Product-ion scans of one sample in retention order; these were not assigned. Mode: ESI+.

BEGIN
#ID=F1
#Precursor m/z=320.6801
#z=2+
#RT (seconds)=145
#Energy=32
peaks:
1) 509.2620;6
2) 425.2620;6
3) 372.1985;6
4) 355.1613;26
5) 337.1503;11
6) 288.1551;5
7) 284.0884;6
8) 268.1427;6
9) 255.1348;9
10) 241.1343;19
11) 240.1353;27
12) 227.0649;6
13) 226.1240;7
14) 181.0618;6
15) 156.0770;6
16) 132.1029;9
17) 130.1061;8
18) 129.1023;100
19) 116.0711;6
20) 110.0713;31
21) 105.0665;9
22) 101.0714;11
23) 86.0964;28
24) 84.0809;29
25) 84.0445;41
26) 72.0809;46
27) 70.0651;21
28) 60.0446;21
END

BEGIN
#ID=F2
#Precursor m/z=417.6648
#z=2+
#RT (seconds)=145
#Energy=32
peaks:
1) 400.1853;2
2) 272.1238;9
3) 246.1448;12
4) 244.1296;9
5) 227.1015;5
6) 226.1188;4
7) 173.0554;6
8) 147.0765;100
9) 145.0617;3
10) 130.0500;32
11) 101.0711;4
12) 84.0443;5
13) 72.0809;36
END

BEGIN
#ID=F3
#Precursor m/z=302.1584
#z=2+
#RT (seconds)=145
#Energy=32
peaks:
1) 286.0285;6
2) 284.0518;18
3) 280.1673;9
4) 258.6515;23
5) 258.1503;86
6) 227.0665;17
7) 210.0891;10
8) 199.0723;12
9) 187.0719;12
10) 182.0428;8
11) 181.0612;16
12) 175.1197;24
13) 173.1243;9
14) 173.0923;100
15) 165.1190;13
16) 159.0775;10
17) 145.0613;7
18) 141.0663;12
19) 130.0483;7
20) 129.1017;13
21) 129.0672;6
22) 116.0706;77
23) 110.0716;8
24) 102.0553;23
25) 84.0808;13
26) 84.0444;56
27) 72.0813;6
28) 70.0652;14
END

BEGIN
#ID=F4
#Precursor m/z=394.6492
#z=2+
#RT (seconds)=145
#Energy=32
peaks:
1) 394.6477;16
2) 390.1986;17
3) 385.6434;21
4) 384.6467;10
5) 383.1580;9
6) 373.1727;39
7) 372.1841;15
8) 355.1611;48
9) 337.1514;25
10) 284.0885;12
11) 262.1397;33
12) 240.1344;35
13) 239.1507;18
14) 227.0637;11
15) 226.1192;9
16) 222.1249;8
17) 181.0609;13
18) 134.0447;17
19) 129.1023;100
20) 120.0808;16
21) 110.0709;11
22) 102.0549;22
23) 101.0706;15
24) 88.0397;9
25) 84.0809;41
26) 84.0444;63
27) 72.0809;67
28) 70.0291;9
END

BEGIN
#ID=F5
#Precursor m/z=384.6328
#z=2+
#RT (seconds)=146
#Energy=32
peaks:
1) 745.3069;17
2) 387.2215;11
3) 386.2179;17
4) 376.1303;42
5) 375.6319;100
6) 367.1233;17
7) 366.6245;35
8) 335.6342;47
9) 327.6043;17
10) 327.1089;19
11) 309.6122;11
12) 270.0921;16
13) 269.5901;11
14) 261.5821;16
15) 255.1105;11
16) 254.1246;40
17) 251.0335;18
18) 224.0341;15
19) 196.0607;28
20) 195.0772;13
21) 140.0817;11
22) 116.0705;26
23) 112.0871;12
24) 88.0389;12
25) 87.0548;17
26) 84.0447;14
27) 72.0809;37
28) 70.0652;58
END

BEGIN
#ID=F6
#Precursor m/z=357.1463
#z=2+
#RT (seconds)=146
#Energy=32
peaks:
1) 599.2164;10
2) 598.2261;10
3) 581.1959;7
4) 501.2383;14
5) 484.1842;8
6) 386.2112;6
7) 349.1636;11
8) 348.6444;5
9) 272.1348;5
10) 258.1451;6
11) 255.1097;8
12) 195.0405;5
13) 185.0564;17
14) 167.0460;6
15) 147.1135;7
16) 130.0864;5
17) 129.1024;14
18) 116.0708;56
19) 115.0873;5
20) 112.0868;8
21) 110.0715;12
22) 88.0396;20
23) 87.0554;8
24) 84.0810;12
25) 84.0444;8
26) 72.0810;14
27) 70.0653;100
28) 70.0289;17
END

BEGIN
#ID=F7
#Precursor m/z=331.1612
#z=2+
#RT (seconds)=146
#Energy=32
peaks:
1) 546.2884;12
2) 489.2686;7
3) 390.2004;16
4) 373.1731;33
5) 372.1893;18
6) 331.1562;8
7) 272.1250;5
8) 262.1401;25
9) 245.1318;6
10) 244.1306;6
11) 240.1342;31
12) 239.1508;19
13) 227.1184;6
14) 226.1187;43
15) 222.1244;6
16) 173.0558;19
17) 157.0965;8
18) 145.0611;23
19) 134.0452;12
20) 129.1024;100
21) 127.0502;12
22) 101.0710;14
23) 88.0396;8
24) 84.0807;24
25) 84.0443;11
26) 74.0239;7
27) 72.0809;61
28) 70.0288;41
END

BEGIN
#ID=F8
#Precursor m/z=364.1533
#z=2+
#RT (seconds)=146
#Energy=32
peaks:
1) 613.2296;4
2) 612.2558;4
3) 386.2157;4
4) 355.6428;8
5) 355.1548;8
6) 354.6573;10
7) 326.1230;4
8) 320.6398;7
9) 298.6038;4
10) 297.6199;4
11) 255.1079;4
12) 196.0602;7
13) 195.0799;4
14) 181.0603;6
15) 139.0513;4
16) 136.0408;4
17) 129.1033;4
18) 116.0707;44
19) 115.0873;4
20) 112.0871;8
21) 110.0716;5
22) 102.0546;5
23) 88.0394;25
24) 87.0555;10
25) 84.0808;5
26) 84.0445;18
27) 70.0653;100
28) 70.0290;9
END

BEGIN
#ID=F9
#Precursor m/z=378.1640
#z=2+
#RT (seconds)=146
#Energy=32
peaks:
1) 529.2636;5
2) 454.2290;8
3) 374.1725;5
4) 373.1720;49
5) 356.1613;5
6) 355.1614;35
7) 338.1553;5
8) 337.1506;28
9) 319.1389;5
10) 284.0881;8
11) 258.1445;6
12) 240.1341;39
13) 227.0661;12
14) 226.1193;12
15) 222.1242;11
16) 181.0611;14
17) 159.0765;5
18) 141.0660;5
19) 139.0868;5
20) 139.0510;5
21) 134.0446;7
22) 129.1024;100
23) 110.0718;5
24) 88.0393;8
25) 84.0809;25
26) 84.0445;40
27) 72.0809;58
28) 70.0288;7
END

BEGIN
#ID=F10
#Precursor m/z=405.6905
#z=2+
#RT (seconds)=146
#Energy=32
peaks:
1) 593.2341;5
2) 465.1705;9
3) 447.1637;4
4) 437.1789;5
5) 433.2404;7
6) 405.6916;100
7) 397.6723;12
8) 397.1814;15
9) 396.6897;16
10) 378.1397;24
11) 370.6760;5
12) 370.1711;14
13) 353.1563;8
14) 352.6543;21
15) 350.1463;11
16) 343.6489;6
17) 285.6525;8
18) 240.1353;9
19) 225.0987;6
20) 218.1502;12
21) 216.0991;4
22) 195.1135;4
23) 129.1024;56
24) 110.0715;79
25) 102.0549;4
26) 90.0553;7
27) 84.0809;52
28) 84.0446;19
END

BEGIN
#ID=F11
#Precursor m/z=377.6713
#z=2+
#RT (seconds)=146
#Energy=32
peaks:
1) 529.2681;6
2) 454.2299;9
3) 377.6694;31
4) 373.1720;50
5) 372.1902;5
6) 355.1617;39
7) 337.1503;35
8) 322.6464;6
9) 319.1384;5
10) 284.0869;10
11) 258.1452;7
12) 240.1344;40
13) 227.0662;10
14) 226.1196;13
15) 222.1238;10
16) 181.0611;13
17) 159.0769;8
18) 141.0663;8
19) 139.0861;5
20) 134.0448;9
21) 129.1024;100
22) 110.0716;7
23) 101.0710;8
24) 88.0395;11
25) 84.0809;25
26) 84.0445;39
27) 72.0809;57
28) 70.0290;8
END

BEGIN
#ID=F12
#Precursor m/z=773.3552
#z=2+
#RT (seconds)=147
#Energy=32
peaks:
1) 1194.5209;5
2) 773.3579;100
3) 764.8460;4
4) 764.3524;5
5) 700.3236;3
6) 699.8318;4
7) 666.7902;5
8) 666.2894;11
9) 657.7774;2
10) 657.2808;3
11) 607.3030;3
12) 592.7669;2
13) 470.2405;3
14) 468.1806;2
15) 413.2142;2
16) 352.1992;7
17) 334.1887;2
18) 314.1371;2
19) 290.1607;2
20) 276.1552;5
21) 266.1621;2
22) 225.0982;4
23) 195.0882;6
24) 187.1444;9
25) 167.0927;3
26) 152.0822;1
27) 129.1024;5
28) 110.0715;46
END

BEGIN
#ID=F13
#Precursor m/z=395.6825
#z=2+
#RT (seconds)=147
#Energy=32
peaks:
1) 489.2744;5
2) 400.1858;5
3) 390.2016;21
4) 383.1566;15
5) 373.1721;43
6) 372.1921;20
7) 355.1620;64
8) 338.1559;5
9) 337.1524;23
10) 284.0894;12
11) 262.1386;42
12) 245.1178;7
13) 240.1345;35
14) 239.1497;23
15) 227.0683;12
16) 226.1188;11
17) 222.1251;10
18) 181.0616;11
19) 134.0451;18
20) 129.1024;100
21) 129.0688;5
22) 102.0544;22
23) 101.0710;18
24) 88.0390;5
25) 84.0810;31
26) 84.0446;59
27) 72.0809;68
28) 70.0292;8
END

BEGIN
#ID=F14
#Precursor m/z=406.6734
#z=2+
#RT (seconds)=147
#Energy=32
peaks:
1) 772.3315;11
2) 683.2830;5
3) 568.2637;6
4) 546.2874;9
5) 435.2381;8
6) 406.6783;72
7) 398.1693;27
8) 397.6698;100
9) 383.1559;5
10) 379.1427;6
11) 378.1467;6
12) 373.1721;6
13) 355.1616;20
14) 353.1540;7
15) 342.1512;9
16) 324.1638;8
17) 267.0567;5
18) 262.1387;10
19) 240.1358;14
20) 239.1511;10
21) 130.1047;9
22) 129.1023;48
23) 110.0715;29
24) 102.0550;26
25) 101.0708;9
26) 84.0810;29
27) 84.0447;37
28) 72.0807;20
END

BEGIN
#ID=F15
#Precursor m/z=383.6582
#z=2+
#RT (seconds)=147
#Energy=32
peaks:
1) 744.3217;5
2) 647.2719;2
3) 515.2191;2
4) 501.2463;1
5) 386.2152;5
6) 383.6583;100
7) 381.1012;3
8) 375.1460;5
9) 355.1578;4
10) 335.6354;2
11) 335.1313;15
12) 289.1634;2
13) 284.0890;2
14) 244.0941;2
15) 227.0652;2
16) 226.1254;2
17) 216.0975;2
18) 181.0609;2
19) 129.1027;2
20) 116.0706;2
21) 112.0867;3
22) 110.0713;3
23) 102.0549;2
24) 88.0393;2
25) 87.0558;2
26) 84.0441;3
27) 72.0809;11
28) 70.0652;6
END

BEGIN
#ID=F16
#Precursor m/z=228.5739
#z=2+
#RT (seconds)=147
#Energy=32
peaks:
1) 328.0818;4
2) 300.0865;4
3) 247.0122;3
4) 230.9975;6
5) 228.5733;11
6) 227.0699;3
7) 220.0603;12
8) 213.9234;4
9) 210.9908;4
10) 206.5643;14
11) 206.0631;100
12) 201.9232;8
13) 197.5497;14
14) 197.0561;4
15) 192.0664;5
16) 183.9123;28
17) 183.5522;7
18) 180.0656;6
19) 178.5600;10
20) 171.0598;7
21) 169.5550;16
22) 164.0522;3
23) 157.5550;13
24) 148.5499;5
25) 142.0865;6
26) 102.0551;9
27) 84.0444;14
28) 72.0809;5
END

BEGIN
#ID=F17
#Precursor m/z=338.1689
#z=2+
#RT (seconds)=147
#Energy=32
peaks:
1) 431.2611;21
2) 414.2389;9
3) 383.1553;11
4) 374.2414;11
5) 355.1609;63
6) 284.0859;11
7) 275.1725;31
8) 259.1487;9
9) 258.1450;100
10) 257.1605;27
11) 240.1352;17
12) 239.1495;10
13) 227.0671;19
14) 226.1187;13
15) 199.0719;9
16) 181.0604;24
17) 157.0982;11
18) 147.1128;61
19) 130.0864;38
20) 129.1022;81
21) 129.0691;11
22) 102.0551;27
23) 101.0712;25
24) 84.0809;41
25) 84.0445;91
26) 72.0809;83
27) 70.0654;8
28) 70.0288;10
END

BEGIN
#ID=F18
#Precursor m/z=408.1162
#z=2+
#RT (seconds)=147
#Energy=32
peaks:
1) 399.6091;37
2) 399.0989;100
3) 398.6680;87
4) 390.6101;25
5) 390.1253;23
6) 389.6502;32
7) 370.5992;23
8) 361.5983;23
9) 337.1507;19
10) 327.0854;22
11) 318.0827;18
12) 260.1260;17
13) 244.0939;32
14) 228.0990;20
15) 227.0659;18
16) 153.0671;19
17) 133.0612;65
18) 129.1021;50
19) 129.0666;37
20) 110.0718;30
21) 102.0546;46
22) 101.0713;16
23) 88.0396;86
24) 84.0807;40
25) 84.0444;76
26) 72.0810;40
27) 70.0652;57
28) 70.0291;19
END

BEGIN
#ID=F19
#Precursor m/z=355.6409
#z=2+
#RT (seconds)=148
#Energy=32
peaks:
1) 386.2144;5
2) 355.6430;10
3) 337.1505;10
4) 325.0662;6
5) 307.0551;4
6) 298.5990;5
7) 284.0866;11
8) 256.0940;5
9) 255.1094;5
10) 227.0658;7
11) 226.1199;7
12) 209.1405;4
13) 209.0522;5
14) 196.0601;5
15) 181.0611;11
16) 139.0503;5
17) 136.0399;4
18) 129.1023;22
19) 116.0707;26
20) 112.0875;7
21) 110.0716;22
22) 88.0391;8
23) 84.0807;7
24) 84.0445;21
25) 72.0809;100
26) 70.0652;59
27) 70.0288;4
28) 55.0547;5
END

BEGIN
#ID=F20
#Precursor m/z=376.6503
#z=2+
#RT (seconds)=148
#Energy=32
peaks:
1) 501.2336;10
2) 389.8234;6
3) 376.6502;100
4) 368.1300;11
5) 328.1258;8
6) 313.0858;16
7) 252.0607;10
8) 249.0883;6
9) 175.6247;6
10) 143.1191;7
11) 129.1032;16
12) 116.0720;5
13) 110.0715;46
14) 86.0974;5
15) 84.0812;18
16) 84.0446;17
17) 70.0658;10
18) 62.6048;5
END

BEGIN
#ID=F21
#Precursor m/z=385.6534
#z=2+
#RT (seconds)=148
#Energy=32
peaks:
1) 446.1983;6
2) 393.6755;6
3) 385.6581;100
4) 377.1461;19
5) 376.6448;24
6) 368.1300;11
7) 355.8387;7
8) 292.6230;19
9) 289.1591;7
10) 284.1085;23
11) 283.6175;8
12) 261.1014;6
13) 226.5963;15
14) 226.1199;8
15) 159.0759;10
16) 141.0655;11
17) 129.1025;47
18) 129.0653;7
19) 124.0389;6
20) 115.0861;6
21) 112.0862;8
22) 110.0716;37
23) 102.0545;10
24) 101.0706;6
25) 84.0809;65
26) 84.0445;31
27) 74.0597;6
28) 70.0653;12
END

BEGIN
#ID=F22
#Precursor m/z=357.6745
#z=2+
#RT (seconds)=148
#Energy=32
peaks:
1) 657.3255;19
2) 431.2607;19
3) 357.6753;50
4) 355.1627;27
5) 349.6628;20
6) 349.1658;67
7) 348.1397;15
8) 337.1554;19
9) 324.0841;15
10) 284.0915;18
11) 258.1454;54
12) 257.1620;21
13) 240.1348;23
14) 159.0766;34
15) 147.1133;49
16) 141.0666;32
17) 130.0865;42
18) 129.1023;100
19) 116.0706;46
20) 110.0716;23
21) 102.0554;20
22) 101.0714;24
23) 88.0395;15
24) 84.0810;67
25) 84.0446;59
26) 72.0809;70
27) 70.0654;83
28) 70.0290;18
END

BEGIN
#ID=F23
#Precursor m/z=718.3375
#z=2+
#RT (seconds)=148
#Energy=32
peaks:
1) 1298.5948;2
2) 1200.5123;3
3) 1199.5477;7
4) 1084.5164;3
5) 1071.4642;2
6) 785.4241;2
7) 784.4091;7
8) 718.3403;100
9) 709.8259;5
10) 709.3370;7
11) 656.3128;2
12) 654.7874;2
13) 654.2928;5
14) 652.2706;3
15) 649.8105;2
16) 647.3530;1
17) 600.2739;2
18) 532.3206;5
19) 404.2279;2
20) 352.1622;3
21) 334.1491;3
22) 253.0938;4
23) 237.1348;12
24) 209.1398;24
25) 192.1136;2
26) 164.1182;10
27) 138.0670;3
28) 110.0715;41
END

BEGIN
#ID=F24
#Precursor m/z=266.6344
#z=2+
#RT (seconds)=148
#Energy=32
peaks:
1) 387.1876;23
2) 304.1652;10
3) 285.0086;17
4) 284.0300;10
5) 266.6359;24
6) 258.1481;29
7) 254.1212;12
8) 248.9891;13
9) 241.0723;16
10) 197.0650;36
11) 196.0610;23
12) 183.1133;20
13) 179.0535;38
14) 178.0494;22
15) 166.0622;18
16) 147.1134;16
17) 130.0867;14
18) 129.1021;19
19) 121.0656;12
20) 116.0702;24
21) 112.0871;15
22) 110.0710;21
23) 102.0549;16
24) 84.0809;49
25) 84.0445;100
26) 72.0806;21
27) 70.0653;59
28) 56.0497;12
END

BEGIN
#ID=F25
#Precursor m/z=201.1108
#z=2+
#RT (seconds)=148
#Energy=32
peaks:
1) 272.1728;37
2) 223.1204;21
3) 192.5984;37
4) 186.9654;14
5) 183.1142;21
6) 181.0968;34
7) 173.1287;85
8) 172.9535;12
9) 170.0967;17
10) 169.6222;9
11) 169.5947;100
12) 159.0141;51
13) 158.9770;12
14) 156.1025;12
15) 154.9421;16
16) 136.9321;13
17) 130.0502;26
18) 128.1073;13
19) 116.0709;87
20) 114.0549;24
21) 112.0870;17
22) 99.0740;19
23) 98.0656;14
24) 90.0554;8
25) 86.0965;100
26) 84.0446;57
27) 70.0652;58
28) 60.0449;13
END

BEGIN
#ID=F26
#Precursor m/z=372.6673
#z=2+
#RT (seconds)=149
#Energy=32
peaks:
1) 630.2669;11
2) 571.2093;6
3) 501.2435;28
4) 463.1561;6
5) 386.2115;11
6) 356.1387;6
7) 355.6409;22
8) 355.1563;7
9) 354.6599;10
10) 334.6348;10
11) 326.1209;18
12) 255.1080;12
13) 244.0932;8
14) 226.0822;9
15) 216.0970;18
16) 199.0735;11
17) 196.0625;12
18) 185.0550;7
19) 181.0618;5
20) 171.0773;6
21) 157.0618;6
22) 116.0709;72
23) 112.0867;9
24) 102.0552;14
25) 88.0392;24
26) 87.0550;31
27) 84.0446;6
28) 70.0652;100
END

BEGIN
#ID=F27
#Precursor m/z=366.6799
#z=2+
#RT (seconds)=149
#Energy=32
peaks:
1) 547.2836;8
2) 546.2882;51
3) 431.2636;6
4) 355.1619;8
5) 275.1742;14
6) 272.1250;8
7) 258.1440;27
8) 257.1629;12
9) 244.1295;8
10) 240.1355;8
11) 239.1478;6
12) 226.1214;5
13) 187.0715;46
14) 170.0484;5
15) 159.1068;6
16) 159.0766;100
17) 147.1134;13
18) 141.0895;5
19) 141.0658;76
20) 130.0870;10
21) 129.1024;20
22) 124.0390;22
23) 102.0551;40
24) 101.0714;14
25) 96.0449;10
26) 84.0811;12
27) 84.0445;25
28) 72.0808;29
END

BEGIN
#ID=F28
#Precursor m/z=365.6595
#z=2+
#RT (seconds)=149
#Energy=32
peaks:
1) 616.2588;14
2) 546.2936;10
3) 512.4055;9
4) 501.2389;33
5) 386.2062;9
6) 327.6292;9
7) 255.1078;12
8) 222.1390;6
9) 196.0575;7
10) 185.0558;27
11) 168.0644;10
12) 168.0293;8
13) 159.0750;13
14) 141.0659;8
15) 138.0555;16
16) 116.0708;74
17) 112.0869;6
18) 110.0713;9
19) 88.0395;30
20) 87.0552;64
21) 85.0280;11
22) 84.0437;7
23) 70.0654;100
24) 70.0288;25
END

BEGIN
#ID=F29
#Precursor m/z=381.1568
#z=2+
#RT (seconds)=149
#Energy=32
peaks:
1) 502.1842;16
2) 302.7842;5
3) 286.1269;10
4) 277.6139;10
5) 260.1247;15
6) 252.0733;10
7) 251.0680;5
8) 244.0937;25
9) 242.1151;13
10) 238.0834;5
11) 235.0474;5
12) 234.0412;6
13) 227.0685;13
14) 226.0824;7
15) 217.0354;11
16) 209.0551;6
17) 185.0940;7
18) 172.0723;5
19) 163.0720;22
20) 157.0972;5
21) 148.0427;6
22) 145.0608;7
23) 133.0607;36
24) 88.0396;18
25) 84.0448;9
26) 76.0397;8
27) 70.0653;100
28) 60.0446;18
END

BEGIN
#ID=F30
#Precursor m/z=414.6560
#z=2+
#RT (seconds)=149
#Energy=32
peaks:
1) 414.6559;89
2) 406.1530;39
3) 405.6508;100
4) 405.1203;10
5) 397.1398;13
6) 396.6445;21
7) 357.1394;13
8) 350.1346;32
9) 348.6377;17
10) 348.1361;55
11) 339.6308;17
12) 339.1337;39
13) 330.6226;13
14) 330.1301;12
15) 327.1328;15
16) 292.6217;34
17) 284.1112;25
18) 283.6152;43
19) 261.1097;9
20) 260.6139;13
21) 226.5975;19
22) 226.1037;33
23) 133.0605;9
24) 129.1024;21
25) 110.0718;19
26) 102.0553;19
27) 84.0808;30
28) 84.0443;32
END

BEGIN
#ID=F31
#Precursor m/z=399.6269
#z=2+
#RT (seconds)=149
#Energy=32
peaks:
1) 399.6264;100
2) 391.6146;16
3) 391.1187;40
4) 390.6237;24
5) 382.1128;13
6) 371.6170;13
7) 342.6112;44
8) 342.0958;48
9) 333.6030;19
10) 333.0911;12
11) 328.0978;32
12) 319.0983;16
13) 308.0434;12
14) 293.5855;36
15) 284.5790;14
16) 270.0185;25
17) 254.1252;47
18) 196.0597;29
19) 152.0710;31
20) 116.0707;39
21) 112.0874;15
22) 110.0716;21
23) 88.0395;15
24) 87.0792;12
25) 87.0555;33
26) 84.0443;29
27) 70.0654;58
28) 70.0290;14
END

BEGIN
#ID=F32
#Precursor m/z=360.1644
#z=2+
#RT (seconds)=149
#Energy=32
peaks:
1) 355.9254;5
2) 355.6709;8
3) 355.4188;16
4) 352.1643;8
5) 351.1605;3
6) 334.1539;11
7) 328.6716;4
8) 327.1498;5
9) 258.1542;5
10) 237.1348;7
11) 209.1402;18
12) 190.0593;4
13) 164.1182;8
14) 158.0951;3
15) 140.0716;4
16) 130.0878;4
17) 129.1039;9
18) 127.2261;4
19) 115.0874;4
20) 110.0714;100
21) 93.0447;4
22) 88.0395;15
23) 87.0557;10
24) 84.0806;15
25) 84.0445;6
26) 72.0811;10
27) 70.0653;5
28) 70.0295;5
END

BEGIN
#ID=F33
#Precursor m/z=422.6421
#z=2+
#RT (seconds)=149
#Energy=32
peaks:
1) 422.6445;12
2) 414.1420;14
3) 413.6401;39
4) 405.1254;9
5) 404.6312;31
6) 395.6279;7
7) 395.2046;8
8) 362.1288;8
9) 358.1157;7
10) 356.1251;11
11) 352.1601;23
12) 347.1169;17
13) 338.6089;7
14) 338.1125;15
15) 334.6109;7
16) 334.1508;29
17) 237.1357;20
18) 236.1512;9
19) 209.1405;25
20) 164.1193;10
21) 155.0833;7
22) 129.1023;16
23) 110.0717;100
24) 102.0548;12
25) 84.0810;21
26) 84.0448;19
27) 72.0808;10
28) 70.0292;8
END

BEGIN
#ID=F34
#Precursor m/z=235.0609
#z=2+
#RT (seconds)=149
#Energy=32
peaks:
1) 435.4395;1
2) 303.8295;1
3) 302.7917;2
4) 235.0606;100
5) 217.0489;3
6) 216.9911;1
7) 207.0516;1
8) 189.1298;2
9) 165.4783;1
10) 160.0575;1
11) 140.9077;1
12) 131.2343;1
13) 120.0120;1
14) 116.0708;2
15) 110.0710;1
16) 86.0961;1
17) 84.0442;2
18) 70.0650;1
19) 68.1072;1
20) 50.7827;1
21) 50.4758;1
END

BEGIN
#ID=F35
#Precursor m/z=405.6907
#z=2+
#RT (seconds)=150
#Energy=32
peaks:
1) 405.6946;100
2) 397.1753;17
3) 396.6904;12
4) 378.1386;16
5) 370.1738;16
6) 369.0797;7
7) 352.6568;19
8) 350.1456;11
9) 349.3072;6
10) 285.6562;8
11) 218.1507;10
12) 129.1024;46
13) 111.0318;5
14) 110.0716;68
15) 102.0553;7
16) 90.0550;6
17) 88.0396;8
18) 84.0811;41
19) 84.0448;20
END

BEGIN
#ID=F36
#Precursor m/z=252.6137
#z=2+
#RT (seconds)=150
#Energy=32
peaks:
1) 431.1760;10
2) 430.1724;49
3) 319.1385;15
4) 306.1183;7
5) 289.0941;18
6) 267.1109;7
7) 261.0983;22
8) 250.1002;9
9) 249.0983;89
10) 248.1136;8
11) 244.1006;29
12) 236.0882;21
13) 235.5871;97
14) 222.1077;7
15) 221.1032;90
16) 220.1189;9
17) 215.5893;35
18) 204.0765;11
19) 182.0814;18
20) 176.0819;26
21) 166.0615;7
22) 165.0545;17
23) 156.0765;7
24) 137.0791;7
25) 136.0759;100
26) 110.0715;86
27) 84.0443;11
28) 75.0553;11
END

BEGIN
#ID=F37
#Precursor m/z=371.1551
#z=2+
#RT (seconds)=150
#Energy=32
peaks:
1) 720.3271;4
2) 719.3273;23
3) 614.2726;4
4) 378.1999;5
5) 340.6113;4
6) 321.8476;3
7) 291.1664;7
8) 216.1352;23
9) 213.0872;4
10) 199.0734;3
11) 198.1236;7
12) 162.1403;4
13) 140.9155;3
14) 140.0712;4
15) 130.1061;4
16) 129.1025;100
17) 110.0708;3
18) 102.0550;16
19) 84.0808;30
20) 84.0444;11
21) 80.2152;3
22) 51.7424;3
END

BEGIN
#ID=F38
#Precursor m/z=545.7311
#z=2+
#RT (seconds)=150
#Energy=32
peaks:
1) 815.3093;4
2) 621.2262;4
3) 607.2982;4
4) 545.7318;100
5) 537.2259;7
6) 536.7269;9
7) 472.7052;7
8) 472.2046;18
9) 470.2364;4
10) 433.2002;4
11) 432.7019;7
12) 424.1899;5
13) 355.1242;7
14) 314.1366;5
15) 276.1552;10
16) 266.1620;4
17) 244.0930;10
18) 227.0661;9
19) 221.1033;4
20) 195.0878;15
21) 181.0609;4
22) 167.0932;8
23) 129.1024;25
24) 110.0715;36
25) 102.0549;4
26) 101.0710;4
27) 84.0808;21
28) 84.0445;13
END

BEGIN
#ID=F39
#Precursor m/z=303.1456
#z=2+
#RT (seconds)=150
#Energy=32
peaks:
1) 303.1449;36
2) 285.1344;15
3) 257.1400;8
4) 212.1190;3
5) 156.0770;9
6) 138.0664;7
7) 110.0715;100
8) 83.0604;2
END

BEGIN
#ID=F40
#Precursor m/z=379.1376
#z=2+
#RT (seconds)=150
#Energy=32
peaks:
1) 379.1343;100
2) 370.6305;10
3) 370.1316;36
4) 364.1337;23
5) 357.1225;13
6) 342.1154;9
7) 336.1227;8
8) 335.6233;29
9) 333.1065;9
10) 327.1141;8
11) 326.6168;13
12) 325.1529;8
13) 324.8192;8
14) 320.6145;11
15) 313.6084;8
16) 304.5997;8
17) 298.6031;15
18) 289.5968;7
19) 237.1335;8
20) 209.1398;15
21) 129.1020;16
22) 111.0737;8
23) 110.0714;95
24) 88.0393;22
25) 84.0809;19
26) 84.0443;22
27) 72.0807;14
28) 60.0446;19
END

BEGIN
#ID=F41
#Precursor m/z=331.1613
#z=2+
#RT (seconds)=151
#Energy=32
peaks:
1) 546.2875;10
2) 489.2643;7
3) 390.1951;16
4) 373.1717;33
5) 372.1863;16
6) 287.0951;22
7) 273.0993;18
8) 272.1269;6
9) 264.0955;6
10) 262.1415;23
11) 240.1336;25
12) 239.1511;23
13) 226.1179;36
14) 173.0562;15
15) 157.0976;7
16) 145.0612;22
17) 134.0457;11
18) 129.1025;100
19) 127.0515;9
20) 110.0716;6
21) 101.0710;11
22) 88.0393;10
23) 84.0802;20
24) 84.0449;9
25) 74.0238;6
26) 72.0809;72
27) 70.0290;42
28) 60.0448;7
END

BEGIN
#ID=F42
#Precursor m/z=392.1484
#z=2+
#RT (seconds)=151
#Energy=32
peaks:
1) 540.2026;35
2) 383.6353;16
3) 383.1376;32
4) 382.6325;89
5) 374.6265;28
6) 343.1142;19
7) 334.1104;27
8) 317.0852;18
9) 299.0675;22
10) 289.4808;14
11) 282.0406;15
12) 277.0905;12
13) 276.5971;23
14) 254.1266;51
15) 254.0488;13
16) 216.1002;13
17) 167.0376;15
18) 156.0774;33
19) 150.0286;18
20) 149.0233;100
21) 133.0616;42
22) 129.1022;27
23) 116.0708;13
24) 110.0719;66
25) 88.0397;35
26) 84.0809;23
27) 84.0447;44
28) 70.0654;36
END

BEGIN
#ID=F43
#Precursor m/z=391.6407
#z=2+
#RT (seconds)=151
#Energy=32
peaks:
1) 665.0856;7
2) 540.2026;14
3) 440.2370;9
4) 396.2194;8
5) 391.6410;58
6) 383.1324;14
7) 382.6358;53
8) 367.6863;16
9) 334.1094;10
10) 317.0757;8
11) 299.0659;9
12) 276.5999;9
13) 254.1239;24
14) 254.0467;9
15) 195.0774;10
16) 167.0338;21
17) 156.0781;8
18) 149.0237;100
19) 133.0606;13
20) 129.1021;32
21) 115.0495;8
22) 110.0720;46
23) 88.0394;20
24) 87.0551;13
25) 86.0966;24
26) 84.0807;24
27) 84.0442;28
28) 70.0650;23
END

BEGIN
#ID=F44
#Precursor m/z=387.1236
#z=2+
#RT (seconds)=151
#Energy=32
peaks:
1) 464.2613;23
2) 455.2521;13
3) 380.5308;17
4) 378.1223;15
5) 373.1732;12
6) 363.1129;12
7) 355.1620;13
8) 341.0982;17
9) 240.1329;16
10) 203.1025;22
11) 195.0860;18
12) 186.1246;11
13) 185.0917;10
14) 169.0617;12
15) 147.0765;18
16) 140.0716;12
17) 130.0497;21
18) 129.1024;100
19) 110.0717;79
20) 102.0550;26
21) 101.0708;17
22) 86.0965;13
23) 84.0809;52
24) 84.0445;90
25) 74.0602;66
26) 72.0808;22
27) 60.0446;13
28) 56.0498;18
END

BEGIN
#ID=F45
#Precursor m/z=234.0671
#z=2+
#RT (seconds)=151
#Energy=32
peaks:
1) 460.0198;9
2) 219.9637;12
3) 219.0796;37
4) 217.0643;17
5) 216.1274;10
6) 216.0557;11
7) 204.1241;13
8) 202.5524;16
9) 202.0511;15
10) 188.1286;100
11) 174.0598;11
12) 173.5580;65
13) 170.1167;12
14) 158.1194;23
15) 150.5549;47
16) 147.1117;16
17) 147.0775;16
18) 130.0504;37
19) 129.1015;22
20) 122.0273;15
21) 120.0119;66
22) 116.0708;91
23) 116.0163;19
24) 84.0814;18
25) 84.0442;31
26) 74.0061;57
27) 70.0653;38
28) 60.0447;12
END

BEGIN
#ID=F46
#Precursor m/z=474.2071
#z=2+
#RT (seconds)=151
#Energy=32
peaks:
1) 704.3154;51
2) 445.2409;64
3) 244.0948;46
4) 227.0662;29
5) 201.4640;18
6) 133.0598;100
7) 129.1030;86
8) 116.3920;22
9) 110.0715;81
10) 88.0394;62
11) 84.0810;51
12) 84.0442;39
13) 77.4968;17
14) 72.4657;18
15) 70.8309;19
16) 70.0652;18
END

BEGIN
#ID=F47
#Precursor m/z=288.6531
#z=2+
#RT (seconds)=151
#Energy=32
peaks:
1) 272.0651;13
2) 271.1733;30
3) 261.0988;35
4) 236.6640;13
5) 217.0770;15
6) 175.1203;17
7) 158.0826;55
8) 147.0788;16
9) 130.0508;44
10) 129.1013;16
11) 116.0712;24
12) 110.0721;26
13) 86.0974;18
14) 84.0808;100
15) 84.0447;38
16) 72.0811;17
17) 70.0656;22
18) 60.0449;15
END

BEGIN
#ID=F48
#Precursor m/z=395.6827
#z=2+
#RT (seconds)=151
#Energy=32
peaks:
1) 390.1992;23
2) 383.1572;14
3) 373.1708;55
4) 372.1928;19
5) 356.1638;12
6) 355.1617;74
7) 337.1525;31
8) 284.0903;15
9) 262.1392;44
10) 240.1341;39
11) 239.1499;22
12) 227.0661;11
13) 226.1197;11
14) 222.1234;8
15) 181.0621;14
16) 173.0554;10
17) 134.0446;18
18) 130.1064;7
19) 129.1244;6
20) 129.1026;100
21) 110.0720;9
22) 102.0549;25
23) 101.0710;17
24) 88.0399;13
25) 84.0810;39
26) 84.0446;65
27) 72.0809;71
28) 70.0290;8
END

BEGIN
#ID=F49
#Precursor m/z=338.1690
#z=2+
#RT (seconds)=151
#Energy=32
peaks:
1) 439.1905;11
2) 431.2639;19
3) 383.1545;15
4) 355.1613;65
5) 284.0871;12
6) 275.1710;27
7) 273.6496;16
8) 258.1449;100
9) 257.1594;22
10) 240.1347;14
11) 227.0682;23
12) 226.1195;14
13) 187.1076;21
14) 181.0613;25
15) 147.1129;65
16) 130.0870;42
17) 129.1021;97
18) 129.0668;16
19) 110.0719;44
20) 106.0499;11
21) 102.0548;22
22) 101.0716;15
23) 88.0394;24
24) 84.0808;43
25) 84.0444;91
26) 72.0808;95
27) 70.0654;18
28) 60.0448;12
END

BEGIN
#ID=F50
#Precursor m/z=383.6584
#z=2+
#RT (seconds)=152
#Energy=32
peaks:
1) 386.2191;9
2) 383.6582;100
3) 366.1316;15
4) 268.1296;9
5) 204.0857;36
6) 186.0773;17
7) 168.0664;23
8) 155.0434;12
9) 138.0562;34
10) 126.0562;12
11) 114.8859;7
12) 110.0718;27
13) 102.0559;8
14) 84.0814;14
15) 84.0447;20
END

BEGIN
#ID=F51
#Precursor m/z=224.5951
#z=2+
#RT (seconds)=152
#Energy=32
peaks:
1) 319.1418;6
2) 302.1126;3
3) 301.1255;4
4) 229.0026;12
5) 228.0225;15
6) 227.0414;100
7) 216.5812;3
8) 216.0810;11
9) 211.0012;4
10) 210.0122;7
11) 209.0260;11
12) 208.0327;24
13) 207.0320;16
14) 203.0878;2
15) 202.0863;22
16) 193.0794;5
17) 166.0588;2
18) 157.0795;2
19) 156.0770;42
20) 152.0612;2
21) 151.5604;12
22) 147.0431;2
23) 136.0757;5
24) 130.5547;7
25) 130.0500;14
26) 110.0714;20
27) 84.0445;27
END

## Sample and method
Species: Homo sapiens
Acquired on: Thermo Q Exactive HF-X Orbitrap
Birth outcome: Live birth
Clinical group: low semen quality
Material: seminal plasma
Sample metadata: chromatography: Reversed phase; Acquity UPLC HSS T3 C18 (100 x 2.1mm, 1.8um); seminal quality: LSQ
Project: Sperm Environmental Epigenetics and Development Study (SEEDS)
